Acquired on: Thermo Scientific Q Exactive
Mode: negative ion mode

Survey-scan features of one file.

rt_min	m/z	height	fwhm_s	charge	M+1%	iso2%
13.66	613.159	3.2e6	8	1	28	9
13.66	75.008	1.8e6	88	-	-	-
13.66	328.058	1.1e6	11	1	10	-
13.66	193.035	9.3e5	12	1	8	-
13.69	306.076	1.9e8	10	1	11	4
13.69	146.045	1.4e8	9	1	6	1
13.69	128.035	1.8e7	9	1	5	1
13.69	102.056	1.6e7	9	1	4	-
13.69	272.088	2.2e6	10	1	9	-
13.72	133.014	1.5e8	15	1	5	1
13.72	104.035	2.2e7	20	-	-	-
13.72	173.056	5.9e6	8	1	6	-
13.72	89.024	1.6e6	18	1	6	-
13.72	145.989	1.6e6	9	-	-	-
13.72	305.904	1.4e6	10	1	10	-
13.72	136.024	1.3e6	15	-	-	-
13.72	246.042	9.4e5	11	-	-	-
13.74	115.003	7.7e6	15	1	5	1
13.74	132.966	2.0e6	11	1	5	-
13.74	382.550	1.4e6	8	2	27	-
13.74	71.013	1.0e6	10	-	-	-
13.77	316.116	8.6e6	8	1	11	2
13.77	242.079	2.5e6	10	1	7	-
13.80	132.030	1.1e7	12	1	5	1
13.80	160.061	5.4e6	10	1	7	-
13.80	219.562	1.3e6	8	2	21	-
13.80	88.040	9.2e5	10	-	-	-
13.83	214.048	1.4e7	10	1	6	1
13.85	98.024	1.5e6	13	1	5	-
13.85	187.108	9.2e5	8	-	-	-
13.88	321.087	4.4e6	10	1	9	4
13.88	344.032	3.8e6	12	1	9	9
13.88	131.082	3.4e6	8	1	5	-
13.88	174.088	3.4e6	8	1	5	-
13.88	116.928	3.1e6	7	-	-	-
13.88	158.939	2.9e6	7	-	-	-
13.88	126.905	1.9e6	8	-	-	-
13.88	359.043	1.4e6	8	1	10	11
13.88	304.115	1.2e6	8	1	14	-
13.88	302.533	9.7e5	7	2	24	-
13.91	606.073	1.6e6	10	1	22	8
13.91	267.963	9.7e5	13	1	7	13
13.94	202.012	2.0e6	15	1	7	7
13.94	132.946	1.4e6	16	-	-	-
13.99	156.990	3.0e8	18	1	4	8
13.99	254.967	1.4e7	14	1	7	14
13.99	352.944	1.4e7	11	1	8	21
13.99	450.921	4.5e6	10	1	10	24
13.99	310.934	3.9e6	14	1	6	20
13.99	408.911	3.1e6	11	1	9	27
13.99	294.903	2.7e6	14	1	6	20
13.99	158.970	1.8e6	16	1	5	8
13.99	392.880	1.8e6	14	1	7	31
13.99	142.975	1.6e6	18	1	7	8
13.99	114.980	1.1e6	18	-	-	-
13.99	490.856	1.1e6	11	1	7	36
13.99	548.898	1.1e6	10	1	12	35
14.02	96.960	4.7e7	8	-	-	-
14.02	330.870	5.0e6	7	1	5	22
14.02	194.937	4.0e6	8	-	-	-
14.02	232.893	2.3e6	8	-	-	-
14.02	98.956	2.1e6	8	-	-	-
14.02	428.846	1.9e6	7	-	-	-
14.02	506.887	1.1e6	11	1	10	36
14.02	452.900	1.1e6	11	1	9	30
14.08	156.927	3.3e6	16	1	4	7
14.08	571.067	2.4e6	8	1	12	5
14.08	609.023	1.4e6	8	1	13	11
14.08	354.061	1.3e6	8	1	12	-
14.10	662.101	6.1e6	8	1	25	7
14.10	760.078	2.1e6	8	1	25	13
14.10	158.938	1.3e6	6	-	-	-
14.10	540.053	1.2e6	8	1	17	-
14.13	154.062	2.9e7	9	1	6	-
14.13	337.082	2.4e6	6	-	-	-
14.13	195.051	1.9e6	9	1	9	-
14.13	338.066	1.3e6	8	1	8	-
14.13	93.046	9.2e5	9	-	-	-
14.13	463.977	9.1e5	6	-	-	-
14.15	426.022	2.8e6	11	1	12	3
14.15	116.928	2.6e6	16	-	-	-
14.15	126.905	1.5e6	11	-	-	-
14.15	275.125	1.4e6	8	-	-	-
14.15	333.059	1.4e6	8	-	-	-
14.15	278.929	1.1e6	6	-	-	-
14.15	294.960	9.5e5	8	-	-	-
14.18	179.056	1.7e7	11	1	7	1
14.18	239.077	1.5e7	11	1	9	2
14.18	336.971	2.5e6	9	1	8	12
14.18	161.045	1.3e6	11	-	-	-
14.18	376.963	1.2e6	8	-	-	-
14.20	238.994	7.0e6	11	1	6	8
14.20	278.986	2.4e6	8	1	7	7
14.20	418.973	1.5e6	8	1	9	14
14.20	262.955	1.3e6	7	-	-	-
14.20	221.030	9.7e5	22	-	-	-
14.23	320.997	1.2e7	24	1	9	7
14.23	179.038	9.1e6	15	1	5	4
14.23	99.006	6.0e6	35	1	2	2
14.23	360.989	3.0e6	8	1	8	-
14.23	186.038	1.7e6	12	-	-	-
14.23	236.065	1.3e6	15	1	12	-
14.23	413.170	9.5e5	11	-	-	-
14.23	500.976	9.1e5	8	1	12	14
14.25	246.981	1.8e6	10	-	-	-
14.25	442.992	1.8e6	10	1	10	-
14.25	328.984	1.6e6	11	1	10	-
14.25	426.961	9.6e5	8	-	-	-
14.25	353.149	9.3e5	10	-	-	-
14.27	402.999	1.0e7	33	1	10	7
14.29	222.915	1.1e6	12	-	-	-
14.29	276.949	9.4e5	16	-	-	-
14.31	298.931	5.5e6	15	1	5	4
14.31	462.937	2.1e6	17	1	13	5
14.31	544.940	1.4e6	20	-	-	-
14.34	380.934	3.9e6	16	1	8	-
14.34	305.068	3.0e6	8	2	26	-
14.34	633.126	2.8e6	9	1	27	13
14.34	527.970	2.7e6	11	-	-	-
14.34	655.108	2.6e6	9	1	23	12
14.34	611.144	2.4e6	9	1	31	16
14.34	677.090	2.1e6	11	1	33	-
14.34	194.946	2.0e6	12	-	-	-
14.34	549.951	1.9e6	12	-	-	-
14.34	505.987	1.7e6	9	1	20	-
14.34	316.059	1.4e6	9	2	21	-
14.34	631.954	1.3e6	12	-	-	-
14.34	439.022	1.3e6	8	-	-	-
14.34	759.093	1.2e6	9	1	39	-
14.34	398.021	1.2e6	8	2	33	-
14.34	261.979	1.1e6	20	-	-	-
14.36	216.928	3.6e6	11	-	-	-
14.36	327.050	1.4e6	11	2	35	-
14.36	368.052	1.4e6	9	2	25	-
14.36	198.917	9.5e5	12	-	-	-
14.38	96.969	5.7e7	17	-	-	-
14.38	78.959	1.9e7	17	-	-	-
14.38	127.001	3.2e6	18	-	-	-
14.38	116.972	2.9e6	16	-	-	-
14.41	178.972	3.9e7	18	1	2	1
14.41	282.957	3.5e7	21	1	4	2
14.41	260.975	2.4e7	19	-	-	-
14.41	141.069	1.1e7	21	-	-	-
14.41	200.954	4.0e6	19	-	-	-
14.41	402.916	2.2e6	13	-	-	-
14.41	506.900	2.1e6	15	-	-	-
14.41	588.904	2.1e6	15	-	-	-
14.41	342.895	2.0e6	13	-	-	-
14.41	424.898	1.9e6	13	-	-	-
14.41	320.913	1.8e6	15	-	-	-
14.41	484.919	1.7e6	16	-	-	-
14.41	242.965	1.2e6	20	-	-	-
14.41	118.969	1.0e6	23	-	-	-
14.43	364.960	2.4e7	21	1	6	-
14.43	446.963	1.5e7	24	1	10	-
14.43	140.963	1.1e7	16	-	-	-
14.43	342.978	4.8e6	19	-	-	-
14.43	550.949	1.9e6	21	-	-	-
14.43	670.906	1.8e6	15	-	-	-
14.43	468.945	1.5e6	19	-	-	-
14.43	566.922	1.3e6	16	-	-	-
14.43	752.910	1.2e6	15	-	-	-
14.45	626.943	9.6e5	18	1	19	-
14.50	528.966	1.0e7	29	1	13	4
14.50	610.969	6.0e6	29	1	14	-
14.50	632.951	2.6e6	25	-	-	-
14.50	539.957	1.4e6	12	-	-	-
14.50	603.972	1.2e6	18	2	42	-
14.50	580.958	1.1e6	13	-	-	-
14.52	485.002	6.1e6	38	1	15	-
14.52	567.005	4.6e6	32	-	-	-
14.52	692.972	3.4e6	28	1	14	-
14.52	714.955	3.4e6	29	1	15	3
14.52	649.008	3.1e6	32	1	18	-
14.52	796.959	2.4e6	33	1	19	-
14.52	305.197	1.8e6	16	-	-	-
14.52	644.974	1.6e6	24	-	-	-
14.52	878.962	1.6e6	40	1	23	-
14.52	774.975	1.4e6	33	1	23	-
14.52	291.007	1.3e6	62	-	-	-
14.56	141.071	1.3e7	13	-	-	-
14.56	127.001	3.5e6	48	-	-	-
14.56	685.975	1.2e6	22	-	-	-
14.58	726.977	1.0e6	30	2	50	-
14.63	731.011	1.9e6	37	1	26	-
14.63	346.064	1.6e6	9	-	-	-
14.63	813.014	1.3e6	29	-	-	-
14.63	960.965	1.1e6	32	1	25	-
14.65	242.080	5.8e6	11	1	9	-
14.65	428.067	5.0e6	9	1	16	-
14.65	168.043	3.1e6	9	-	-	-
14.65	406.085	2.8e6	11	1	14	-
14.65	324.083	2.4e6	12	-	-	-
14.65	674.077	1.8e6	11	1	25	-
14.65	756.079	1.3e6	9	1	24	-
14.65	838.082	1.0e6	8	1	34	-
14.67	140.963	1.4e7	18	-	-	-
14.67	510.070	3.1e6	12	1	22	-
14.67	592.073	2.5e6	12	1	20	-
14.73	141.069	1.2e7	7	-	-	-
